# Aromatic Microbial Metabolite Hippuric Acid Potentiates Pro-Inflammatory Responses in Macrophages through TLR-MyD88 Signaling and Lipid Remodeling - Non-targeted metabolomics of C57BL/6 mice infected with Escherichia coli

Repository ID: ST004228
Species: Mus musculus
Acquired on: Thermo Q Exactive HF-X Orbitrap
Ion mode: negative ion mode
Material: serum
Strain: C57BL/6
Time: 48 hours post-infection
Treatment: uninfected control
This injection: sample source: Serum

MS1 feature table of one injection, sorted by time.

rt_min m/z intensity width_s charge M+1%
1.90 236.0929 7.8e5 7 - -
1.90 137.0008 7.1e5 17 - -
1.90 102.3101 6.6e5 16 - -
1.90 451.2471 6.6e5 10 - -
1.90 462.2630 6.3e5 10 - -
1.90 147.0451 6.2e5 7 - -
1.90 102.3112 6.2e5 14 - -
1.90 542.3466 5.6e5 12 - -
1.90 538.3157 5.2e5 16 - -
1.90 453.2625 5.1e5 4 - -
1.90 466.2939 4.9e5 8 - -
1.90 157.0505 3.4e5 11 - -
1.90 139.3338 3.4e5 12 - -
1.90 332.1271 3.0e5 6 - -
1.90 516.2497 3.0e5 18 - -
1.90 541.3358 2.7e5 11 - -
1.92 135.0451 1.9e6 7 - -
1.92 222.0264 1.0e6 6 - -
1.92 395.2204 7.3e5 9 - -
1.92 154.0873 6.0e5 35 - -
1.92 516.3099 4.3e5 9 - -
1.92 321.2434 3.4e5 6 - -
1.92 222.1626 3.3e5 11 - -
1.94 237.1245 4.2e6 34 1 14
1.94 257.1759 4.1e6 4 1 12
1.94 528.2948 1.4e6 7 - -
1.94 269.1759 1.3e6 9 - -
1.94 542.3108 1.1e6 9 1 37
1.94 381.2050 1.0e6 10 - -
1.94 267.1603 8.1e5 8 - -
1.94 255.2268 7.1e5 7 - -
1.94 279.2259 6.9e5 9 - -
1.94 190.1449 6.1e5 4 - -
1.94 176.0717 5.7e5 6 - -
1.94 144.0454 4.6e5 8 - -
1.94 249.1497 3.5e5 12 - -
1.94 559.4739 3.0e5 7 - -
1.94 449.2313 3.0e5 6 - -
1.94 231.0875 2.7e5 6 - -
1.96 101.0607 4.7e6 7 - -
1.96 127.0763 2.6e6 4 - -
1.96 425.2313 1.7e6 4 - -
1.96 255.1604 1.6e6 4 - -
1.96 477.7390 1.4e6 6 - -
1.96 295.1301 1.1e6 4 - -
1.96 101.8212 9.1e5 4 - -
1.96 133.0764 8.5e5 7 - -
1.96 159.0662 7.5e5 7 - -
1.96 171.0663 6.4e5 6 - -
1.96 333.2074 5.5e5 7 - -
1.96 201.0769 4.3e5 13 - -
1.96 423.2756 4.2e5 4 - -
1.96 143.0712 3.8e5 9 - -
1.96 245.1031 3.6e5 6 - -
1.96 241.1447 2.4e5 7 - -
1.96 146.0247 2.4e5 10 - -
1.98 149.0008 4.8e6 4 - -
1.98 251.1290 4.3e6 4 - -
1.98 140.0811 3.8e6 3 - -
1.98 183.0678 2.9e6 3 - -
1.98 85.0295 2.8e6 4 - -
1.98 144.0665 2.6e6 3 - -
1.98 134.0610 1.9e6 3 - -
1.98 156.0666 1.7e6 3 - -
1.98 188.0928 1.3e6 6 - -
1.98 93.0013 1.0e6 8 - -
1.98 201.1133 1.0e6 4 - -
1.98 217.0176 6.2e5 3 - -
1.98 351.1579 3.4e5 4 - -
2.00 73.0294 2.1e6 8 - -
2.00 96.9696 9.3e5 34 - -
2.00 244.1190 5.1e5 8 - -
2.00 165.0192 2.7e5 30 - -
2.02 169.0982 2.4e6 10 1 7
2.02 174.9566 7.8e5 7 - -
2.02 140.0716 2.8e5 10 - -
2.02 123.0216 2.5e5 7 - -
2.03 138.0195 3.0e6 29 - -
2.03 84.0090 1.8e6 36 - -
2.03 123.9019 3.7e5 10 - -
2.05 154.0370 4.0e5 35 - -
2.07 102.0559 6.6e5 25 - -
2.07 170.9968 4.2e5 13 - -
2.09 84.0090 2.0e6 41 - -
2.18 230.9969 3.7e5 12 - -
2.18 103.9989 3.1e5 39 - -
2.20 347.2102 2.8e5 28 - -
2.28 75.0123 7.0e5 10 - -
2.28 74.9988 4.4e5 6 - -
2.30 138.0195 3.0e6 19 - -
2.30 75.0138 1.7e6 8 - -
2.31 78.9590 1.3e6 9 - -
2.31 281.2404 6.8e5 13 - -
2.33 275.2019 3.6e5 29 - -
2.35 250.1941 2.6e5 22 - -
2.37 155.0713 3.6e5 25 - -
2.37 158.1267 2.9e5 30 - -
2.39 307.2643 8.4e5 36 - -
2.41 75.0123 6.1e5 12 - -
2.41 183.0661 4.7e5 8 - -
